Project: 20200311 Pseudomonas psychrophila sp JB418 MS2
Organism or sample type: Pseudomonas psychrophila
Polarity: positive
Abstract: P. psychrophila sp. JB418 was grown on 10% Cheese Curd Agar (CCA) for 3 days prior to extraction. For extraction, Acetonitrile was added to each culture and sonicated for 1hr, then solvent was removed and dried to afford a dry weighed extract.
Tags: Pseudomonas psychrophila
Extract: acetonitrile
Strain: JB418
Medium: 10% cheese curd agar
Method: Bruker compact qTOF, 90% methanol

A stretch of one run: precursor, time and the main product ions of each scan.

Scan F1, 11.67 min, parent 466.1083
157.0104 272
168.0054 172
172.1164 999
173.1198 248
205.0048 479
207.0020 182
215.0100 432
216.0087 221
219.0227 552
229.0448 201
230.0399 228
239.0954 216
247.0515 258
276.0387 216
295.0575 209
315.1429 236
359.1800 184
464.2896 179

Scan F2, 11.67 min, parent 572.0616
172.1159 999
172.1459 114
173.1261 178
234.0495 98
313.3397 123
471.9600 266
471.9874 222
473.9672 309
474.9679 150
529.0306 197
531.0377 139
547.0510 255
549.0539 337
550.0565 148
551.0515 114
563.0594 112
564.0618 113
565.0805 109

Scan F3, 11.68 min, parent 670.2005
163.9855 58
171.9555 56
172.1130 211
173.1111 55
185.0723 71
205.0084 102
219.0166 98
228.0041 59
281.0481 57
283.2607 55
466.1123 999
467.1172 269
468.1057 434
468.1441 157
469.1118 66
470.0932 60
667.9587 53
668.5327 55

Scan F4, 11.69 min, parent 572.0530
172.1154 999
285.2946 110
318.2498 135
411.0357 158
433.1408 189
471.9710 238
473.9633 381
475.9653 110
529.0297 189
531.0385 445
547.0283 198
547.0654 297
548.0618 115
549.0363 333
549.0708 289
549.1407 124
550.0464 213
561.0670 194

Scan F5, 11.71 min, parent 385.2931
154.9726 52
155.0379 54
162.0233 47
173.1104 47
184.0050 49
184.0764 51
192.0686 49
201.9382 90
215.0602 55
220.8958 90
246.0740 59
294.3106 65
295.3298 48
296.3232 57
324.3222 159
328.8306 59
329.2277 115
385.2914 999

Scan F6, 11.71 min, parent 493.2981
146.0585 446
156.0773 428
157.1467 544
159.0134 999
172.1439 473
193.0421 500
200.8808 624
230.1197 589
274.7900 410
308.8020 419
318.2661 455
318.7981 892
320.2562 553
336.8310 535
339.2061 455
472.8370 508
491.2912 491
491.3807 428

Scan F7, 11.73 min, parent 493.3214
158.0389 874
190.0240 624
190.8711 985
199.1279 638
200.0529 694
201.0519 929
219.8409 860
270.3109 763
280.8680 860
289.7901 680
316.7893 680
318.2318 999
340.1892 735
350.8279 638
364.7965 708
396.8109 680
424.3331 666
491.3402 818

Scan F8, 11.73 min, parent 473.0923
147.0137 23
172.1174 578
172.1520 35
173.1200 102
174.1266 26
286.0376 55
288.0312 54
300.0573 23
302.0397 21
394.2728 61
395.2531 25
396.2690 21
471.1039 999
471.3590 81

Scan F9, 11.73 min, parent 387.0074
154.9910 42
157.0448 46
169.0295 42
172.1170 136
173.1514 48
184.0030 42
186.9989 43
189.0040 57
199.0472 45
201.9438 64
206.0102 40
217.9542 57
256.2688 54
294.3318 82
324.3268 89
365.8378 47
385.2964 999
385.3943 45

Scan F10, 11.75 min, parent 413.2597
158.9996 365
169.0078 504
181.0280 426
189.0162 374
189.1619 521
195.0964 374
200.9730 356
209.1004 452
228.2820 365
229.0792 435
283.2476 365
285.1387 469
301.1360 999
311.2851 461
339.1758 400
357.1643 469
369.9999 348
411.3657 417

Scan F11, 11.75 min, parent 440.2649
155.9970 405
161.0146 302
166.9966 368
170.0150 999
174.0337 269
176.0217 283
183.9987 485
184.0155 358
187.0235 325
190.0419 344
202.0367 424
214.0199 250
228.9937 254
352.6960 462
390.2926 273
438.2025 471
438.2682 410
438.3502 311

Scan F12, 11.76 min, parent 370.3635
154.1248 44
154.9999 45
157.0979 75
158.0942 56
171.0225 56
188.0285 56
199.0131 49
229.0383 64
253.0876 47
267.2621 50
268.2645 44
269.0929 60
281.0607 48
283.2975 70
324.3253 671
325.3270 424
325.3979 49
368.4216 999

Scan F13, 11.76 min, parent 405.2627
153.0714 39
165.0693 37
178.0803 69
179.0775 27
180.0831 74
181.0968 43
182.0897 43
194.0905 43
196.1128 229
197.1117 44
215.0324 28
284.0376 28
284.2725 50
293.1476 47
335.1886 26
347.2190 32
395.2912 28
405.2592 999

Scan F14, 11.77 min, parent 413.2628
167.0489 255
171.0046 153
171.0288 203
177.0043 208
181.0538 294
189.0192 658
191.0312 166
197.0446 203
197.0791 203
199.0284 166
201.0421 250
203.0256 191
260.0486 150
301.1436 999
302.1437 161
324.1801 161
411.3392 280
413.2645 988

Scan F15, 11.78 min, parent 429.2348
160.9747 48
167.1098 85
176.9989 64
194.0993 51
204.1288 54
213.0115 55
226.9628 76
260.0331 77
298.1643 67
301.1406 257
302.1400 56
309.2819 50
311.2907 106
331.1946 69
389.0042 52
411.9857 57
427.2473 999
427.3388 308

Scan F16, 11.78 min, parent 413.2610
152.9681 267
165.1715 278
171.0058 464
172.0051 327
174.1460 327
177.1248 267
183.0302 360
189.0152 753
198.0356 387
213.0150 404
232.0396 311
273.2440 267
277.0286 278
297.0920 338
301.1415 999
331.6527 311
411.3466 273
413.2563 420

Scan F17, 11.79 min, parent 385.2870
148.0017 32
148.9899 33
157.0039 33
158.0064 48
172.1155 93
173.0276 77
174.1448 34
184.0780 39
186.0228 39
187.0304 44
198.0247 31
207.0687 35
210.1883 32
211.9357 36
240.0785 48
300.1529 31
324.3361 32
385.2896 999

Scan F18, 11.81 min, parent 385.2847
156.9008 379
158.1255 452
167.0163 554
168.0791 474
184.0315 853
185.0502 452
186.0174 751
188.1410 569
201.9480 788
208.1445 416
214.1536 999
215.1619 620
217.1038 547
220.0489 386
240.0471 386
264.2793 386
272.1782 386
383.3099 678

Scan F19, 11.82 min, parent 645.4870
162.9972 56
165.0795 73
209.0170 58
279.1395 78
285.2542 63
294.1401 61
350.2364 73
440.7633 59
534.1328 65
615.8542 62
642.3425 59
642.4198 233
642.5590 59
642.9276 413
643.4588 208
643.5460 68
643.9319 106
645.4966 999

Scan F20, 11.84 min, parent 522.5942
182.1115 999
199.1601 515
206.1238 568
210.0219 494
210.1009 589
237.1125 589
238.2491 620
238.9295 610
283.2835 536
299.1602 768
316.1400 631
339.1411 526
355.1487 589
390.2217 484
391.0229 568
435.2628 589
482.4653 484
520.2864 526

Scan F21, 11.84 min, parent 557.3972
168.0157 79
176.0174 136
188.0186 85
199.1328 83
201.8903 77
213.0151 118
225.0781 77
236.9275 137
258.2699 83
261.1432 97
311.1057 113
311.2821 88
320.2744 123
417.2733 85
484.3655 83
504.8216 85
555.4356 518
557.3937 999

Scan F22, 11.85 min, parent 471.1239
172.1170 999
173.1210 85
174.1129 50
268.0206 23
286.0325 63
469.3955 27

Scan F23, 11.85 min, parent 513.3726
145.0834 83
172.1193 414
173.1247 107
177.1249 125
190.8730 122
228.2273 139
252.8850 109
256.2672 458
257.2653 83
283.2593 299
283.2808 229
284.2695 118
300.0475 93
328.0038 85
406.2616 93
471.0790 83
511.3941 999
511.4397 481

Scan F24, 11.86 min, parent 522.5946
147.9866 24
183.0375 41
233.0063 25
283.2693 25
292.1826 24
302.9495 28
304.2584 24
341.1237 30
364.7079 27
404.1805 28
457.2738 27
483.2891 35
496.1676 28
508.4688 25
520.3524 37
520.4117 38
520.5872 36
522.5999 999

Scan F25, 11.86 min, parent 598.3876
172.9908 43
176.1070 46
187.0418 44
188.1007 45
198.1214 46
226.9392 59
243.1259 54
258.2477 55
318.2390 71
347.0648 54
463.3513 64
484.3846 47
487.3704 53
539.3650 52
595.3711 86
596.3712 62
596.4138 75
598.3933 999

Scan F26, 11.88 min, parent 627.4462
144.9980 48
185.0025 44
191.0074 42
199.0999 54
205.0564 46
223.1416 40
234.9703 43
265.0525 71
273.1821 50
284.2511 38
334.2537 93
336.2478 59
405.1573 40
447.1313 39
473.2011 42
561.4067 61
625.3856 999
627.4511 953

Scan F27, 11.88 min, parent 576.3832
165.0999 66
166.0927 123
174.1176 59
177.1119 108
185.1221 57
188.0993 89
210.1220 64
221.1401 95
321.2459 83
427.3043 62
447.2585 54
534.0108 79
534.0573 133
551.0421 96
559.3735 133
565.0542 63
574.4195 96
576.3840 999

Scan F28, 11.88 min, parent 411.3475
145.9817 150
168.0048 119
172.0299 108
177.1322 108
185.0177 114
186.0499 108
189.0419 148
199.1007 106
203.0375 140
216.9274 127
231.0738 106
266.1241 110
267.9227 123
297.1327 123
302.2507 125
324.1490 110
346.1035 110
411.3434 999

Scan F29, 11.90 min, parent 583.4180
145.0031 25
154.9976 21
158.9739 21
172.1091 27
172.1216 30
173.1120 21
218.0785 34
250.1662 23
274.0820 24
290.2030 52
304.1818 22
318.2509 51
382.0192 42
393.8240 22
478.3540 21
537.4198 26
581.3630 999
583.4109 979

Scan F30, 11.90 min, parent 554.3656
161.0936 44
166.1100 50
169.1971 41
228.2182 49
254.1713 42
286.3195 46
299.3710 35
302.2911 43
343.2883 38
356.3574 37
371.2476 51
373.2152 37
468.9809 34
551.6251 80
552.3691 76
552.6318 106
552.6775 110
554.3708 999

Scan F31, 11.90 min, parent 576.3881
172.1101 219
174.1267 105
177.1117 139
188.1063 113
277.2329 226
321.2367 121
447.2647 144
447.2920 111
448.2632 115
534.0338 226
536.0297 137
538.0890 105
551.0438 115
552.0545 117
559.3953 158
573.4501 137
574.4271 158
576.3860 999

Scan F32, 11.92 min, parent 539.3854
153.0018 26
172.1188 125
220.0345 24
221.1416 23
239.1404 28
256.2712 49
257.2906 54
282.2841 34
283.2939 69
288.0288 23
300.3037 24
311.2830 53
355.2951 35
473.0989 83
473.1720 40
476.1177 24
537.3350 999
539.3907 440

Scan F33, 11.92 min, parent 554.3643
166.0929 112
177.1107 73
221.1348 102
257.0591 69
259.1298 72
271.1447 76
301.3106 162
314.1985 70
355.2428 72
394.2670 100
472.2778 73
503.3453 70
539.4247 94
551.6225 243
551.7103 142
552.3738 307
552.6714 159
554.3660 999

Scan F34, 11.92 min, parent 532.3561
172.1142 62
177.1099 62
226.9441 73
233.1876 71
277.2104 51
365.1197 73
365.1596 53
377.2380 57
395.8219 66
403.2389 155
427.9538 57
453.7852 52
471.1054 576
471.1809 55
472.1163 64
515.3732 77
530.4213 134
532.3563 999

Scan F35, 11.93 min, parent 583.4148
181.0089 25
182.1879 25
243.1260 33
257.1432 25
283.2529 22
316.2123 23
318.2366 33
321.0754 32
364.2031 23
377.2505 23
466.1023 23
491.9650 24
507.8633 22
515.3346 26
532.3632 22
581.3669 999
581.5032 37
583.4161 439

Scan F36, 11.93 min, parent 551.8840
171.0508 624
173.1201 694
177.1154 694
179.0081 569
198.0766 680
205.0112 624
223.0646 694
296.0720 791
296.3367 583
298.3348 624
329.2663 624
334.0996 624
388.0302 569
404.2339 777
481.2935 583
538.8911 805
550.3027 999
550.3670 874

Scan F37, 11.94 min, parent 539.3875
172.1156 75
249.0486 21
256.2668 97
283.2664 33
284.3053 22
285.3156 21
311.2970 77
323.1242 21
473.0910 34
537.3403 999
539.3892 888

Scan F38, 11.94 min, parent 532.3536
177.1133 120
199.0964 67
209.1161 72
239.1481 75
246.8304 53
253.1536 59
259.1069 52
277.2094 116
315.1864 57
331.1148 59
365.1027 83
403.2416 83
471.0831 111
471.1191 103
515.3548 57
530.4089 53
530.4490 69
532.3568 999

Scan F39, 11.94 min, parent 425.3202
147.0024 208
167.0996 254
181.0837 275
184.0283 275
188.9352 208
189.0102 383
198.0261 233
203.1219 270
207.0629 216
219.1912 212
226.9491 216
258.0441 254
301.1303 266
301.1624 275
311.2979 229
423.2219 270
423.3411 787
425.3245 999

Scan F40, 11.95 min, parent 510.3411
169.1922 81
169.9973 55
172.1181 75
177.1172 122
188.1081 64
228.2463 54
239.1407 56
256.2653 65
257.2431 59
269.0968 60
375.2417 63
439.8406 53
440.1904 71
471.1187 121
495.3967 57
508.3290 242
508.5754 81
510.3366 999

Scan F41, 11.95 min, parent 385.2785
165.0904 341
172.1191 999
187.0064 365
196.1342 349
201.0455 317
201.9380 515
203.9393 745
211.9341 888
215.1587 317
218.0136 357
218.0785 325
239.0911 325
286.0190 333
294.3106 373
294.3392 428
324.3231 531
341.1881 436
383.3011 515

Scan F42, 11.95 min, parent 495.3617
187.0043 22
200.8717 21
318.8051 25
493.3118 999
495.3648 452

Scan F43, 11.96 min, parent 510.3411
165.1264 40
169.0992 37
177.1176 47
216.0657 42
221.1396 38
262.1359 38
283.2574 59
283.2890 51
327.1987 56
336.1892 39
339.0279 37
377.2444 41
444.2740 39
453.8285 42
491.3017 41
508.3339 120
508.6147 42
510.3467 999

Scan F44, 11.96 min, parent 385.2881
153.0636 77
160.0075 42
165.9923 58
168.0013 47
172.0188 46
172.1203 54
174.1293 54
180.9360 60
186.0253 58
192.0245 44
201.9475 150
210.1435 48
214.0416 47
215.9526 72
280.1032 52
316.2344 50
383.4264 44
385.2888 999

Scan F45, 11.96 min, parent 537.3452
159.9953 24
171.0046 18
172.1177 41
173.1158 18
173.8749 18
194.9978 17
256.2671 28
256.3004 23
311.3091 24
318.7905 23
320.2603 17
333.1809 20
336.8269 23
358.1232 18
408.7797 56
471.1091 31
471.1378 26
537.3398 999

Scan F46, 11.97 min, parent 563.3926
158.9613 34
204.0186 31
243.1570 75
244.1670 25
271.1829 41
277.2246 31
282.2686 30
293.2246 50
321.2423 88
322.2356 29
447.3008 37
453.3869 25
455.1896 32
475.3496 71
475.4162 27
476.3443 27
561.3956 999
563.3976 346

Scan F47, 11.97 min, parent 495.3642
493.3142 999
495.3624 743

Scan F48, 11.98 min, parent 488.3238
173.0955 338
177.1262 902
195.1210 578
208.8994 338
209.1086 360
218.1215 338
253.1360 308
309.2608 338
323.2508 383
356.2017 308
359.2057 999
382.9334 338
390.3252 338
391.8335 421
432.9312 368
486.3739 902
486.4226 406
486.4919 323

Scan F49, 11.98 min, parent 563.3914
155.1605 53
243.1536 47
245.1573 48
265.1431 66
269.2619 45
281.0512 48
293.1996 127
321.2369 123
447.3075 58
449.3372 48
453.3534 67
475.3772 107
475.4357 63
521.4788 40
560.5470 40
560.8090 48
561.3333 98
561.3965 999

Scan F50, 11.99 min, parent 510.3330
155.1458 182
163.0016 346
177.1169 346
206.9003 193
215.0887 252
243.0738 190
256.2666 299
282.2722 190
302.1544 204
319.9568 295
341.3011 226
363.7824 219
406.4028 208
471.1140 303
492.2065 175
495.3743 255
508.3329 999
508.4305 496

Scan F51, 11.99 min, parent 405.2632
149.0280 25
152.0786 29
155.1041 30
156.0770 25
166.0756 26
178.0826 48
179.0813 30
179.1381 22
180.0817 44
181.0879 75
185.0079 22
193.0856 25
195.0991 23
196.1109 51
264.1696 23
284.2663 24
293.1326 57
405.2602 999

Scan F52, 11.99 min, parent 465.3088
151.1245 89
156.0737 153
171.1354 91
172.1130 290
173.0087 96
178.1226 93
199.0546 84
204.0305 93
205.0159 133
219.0247 238
240.2405 94
248.8935 83
263.0224 88
271.1830 91
299.2276 86
335.2307 115
463.3055 999
463.3808 136

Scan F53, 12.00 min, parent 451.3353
156.0738 23
165.0777 22
187.0960 26
196.1262 22
238.0119 25
265.2794 21
337.2411 27
449.2857 999
449.4206 28
451.3386 195

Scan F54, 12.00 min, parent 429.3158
155.1153 14
158.0161 12
164.0009 13
167.1028 12
174.0217 13
186.9909 15
192.1938 22
200.0384 12
226.9484 14
229.2721 13
309.2786 13
311.1786 13
311.2937 102
311.3387 14
372.2367 19
427.2535 12
427.3383 30
429.3167 999

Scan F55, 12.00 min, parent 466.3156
144.9393 242
152.0602 316
172.1175 999
189.0593 232
190.0073 237
198.9897 325
205.0801 232
206.0030 428
206.9950 223
212.2402 321
218.0070 349
232.1840 232
233.0387 353
271.1890 237
314.2062 330
426.4048 265
464.3137 832
466.3194 367

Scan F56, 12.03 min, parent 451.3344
154.9761 23
155.0728 24
156.0755 34
171.0605 28
186.0901 56
258.1852 29
282.2838 31
313.1532 29
338.1715 26
338.2016 20
358.3415 21
449.2856 999
449.3875 33
451.3359 134

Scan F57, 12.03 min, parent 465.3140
152.1150 132
162.9863 120
205.0037 157
219.0291 122
233.0339 192
243.1612 152
256.2536 127
265.1319 125
270.1204 145
281.0426 137
281.0966 130
281.1417 142
319.2796 160
351.2806 130
355.3051 145
384.3260 117
463.3062 999
465.3169 137

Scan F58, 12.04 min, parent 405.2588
149.0351 19
163.0732 28
164.0582 18
165.0614 25
178.0766 51
180.0851 52
181.0856 22
194.0992 25
194.1553 19
196.1121 123
197.1104 36
232.0972 19
246.9848 19
283.2576 19
348.2203 18
366.4105 20
403.2119 19
405.2606 999

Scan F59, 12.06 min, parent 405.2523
151.0941 187
167.0857 202
171.0627 367
174.1395 349
180.0880 371
181.0862 228
196.1168 999
205.2031 191
211.0079 191
283.2603 360
284.2650 246
293.1433 503
294.1349 246
331.2717 187
334.1760 209
346.2916 217
390.2484 206
403.2501 217

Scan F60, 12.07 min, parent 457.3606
152.0708 646
178.0950 638
191.0194 465
247.2436 474
302.2591 878
313.1576 663
317.2071 465
320.2516 947
345.2594 706
435.0268 577
439.2214 638
455.3505 999

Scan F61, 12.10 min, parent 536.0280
172.1181 885
174.9479 999
183.1089 728
195.0434 685
204.0838 642
215.7870 714
236.1223 742
236.8847 628
260.9354 614
280.8797 657
309.2769 628
323.1271 685
348.2357 642
408.7963 799
414.2738 714
425.2413 628
439.1796 642
533.2895 642

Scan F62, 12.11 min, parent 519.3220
349.1934 21
451.3467 43
517.3716 999
519.3188 46

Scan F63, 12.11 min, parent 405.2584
149.0253 14
157.0644 16
165.0684 23
174.0907 13
178.0871 35
180.0893 22
181.0877 29
184.9090 16
196.1128 65
273.1576 13
283.1182 15
284.2593 23
293.1411 40
296.7980 13
317.1639 13
329.2552 14
403.3050 15
405.2590 999

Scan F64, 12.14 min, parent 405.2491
155.0765 327
165.0693 201
171.0865 164
177.1103 196
178.0785 210
179.0834 353
180.0760 386
181.0909 289
184.0848 158
194.1182 155
196.1129 999
211.0060 172
254.2091 196
284.2903 175
293.1328 546
294.1439 161
316.1188 146
403.3057 152

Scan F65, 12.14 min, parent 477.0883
172.1176 999
172.1587 57
173.1201 325
174.1153 591
175.1384 52
182.0281 45
185.9739 48
196.0935 63
203.0702 47
204.0785 53
233.9775 53
270.0233 46
288.0443 112
302.9825 45
457.3622 53
474.3438 350
475.1099 148
475.3524 333

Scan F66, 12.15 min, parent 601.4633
172.1194 16
174.1246 11
233.2002 10
302.2454 14
319.2474 18
363.1945 11
409.0704 12
432.3204 12
480.2244 10
495.1826 12
502.3360 12
509.4650 13
520.1100 15
533.2803 10
599.3646 10
599.4484 50
599.5330 11
601.4664 999

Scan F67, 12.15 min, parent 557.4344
159.0164 27
169.2081 15
218.9706 18
257.0889 17
274.2241 23
316.9554 15
318.2919 18
319.1489 16
345.2351 21
384.0470 21
455.3754 18
457.1960 18
513.2872 17
550.2220 16
554.9154 27
555.4295 84
555.5248 17
557.4377 999

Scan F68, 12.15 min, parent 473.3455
172.1176 999
173.1196 188
174.1127 96
286.0474 21
471.1004 43
471.1492 21
471.3676 20
471.3918 22
473.3446 578

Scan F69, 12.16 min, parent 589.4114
146.9566 293
165.1225 281
174.1324 281
206.0354 270
271.2071 373
303.1357 264
319.2229 999
320.2288 276
333.2747 327
373.2042 281
382.0133 310
389.1837 281
445.2961 603
468.0947 264
501.3567 442
502.3647 264
587.4146 477
587.4673 350

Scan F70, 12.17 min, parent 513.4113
172.1120 22
199.0908 10
201.9385 10
215.1651 10
256.2715 16
277.1437 12
283.2652 39
283.3192 10
284.2636 24
312.3267 13
321.1961 10
355.1350 12
381.8622 10
393.3032 12
408.8113 11
433.3966 11
511.4035 114
513.4147 999

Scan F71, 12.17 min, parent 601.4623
158.9667 23
164.9926 19
175.1501 17
178.1091 16
228.9717 17
232.0996 25
260.9636 21
269.0502 19
288.1338 24
477.3463 29
535.3432 19
562.3445 27
584.4456 24
598.4065 31
599.2156 18
599.4360 37
599.4773 70
601.4691 999

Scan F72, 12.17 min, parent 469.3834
172.1167 999
173.1182 107
286.0369 59
467.3706 114
469.3863 699

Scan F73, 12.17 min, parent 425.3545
146.9104 513
154.0507 417
156.9695 434
157.0242 443
167.1031 817
169.0374 356
184.8991 495
185.1226 356
188.0292 373
194.1379 382
243.0835 408
299.2025 504
301.1399 868
315.0807 399
315.1158 565
385.1867 365
423.3472 999
423.4016 417

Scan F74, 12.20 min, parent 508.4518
148.9860 666
164.0009 569
172.1160 597
177.1147 930
190.9843 680
210.1343 652
238.2683 583
245.1575 569
273.1648 707
293.1963 944
316.0102 597
318.1945 624
320.2743 583
342.2325 680
371.2323 707
393.2414 610
506.3292 819
506.3680 999
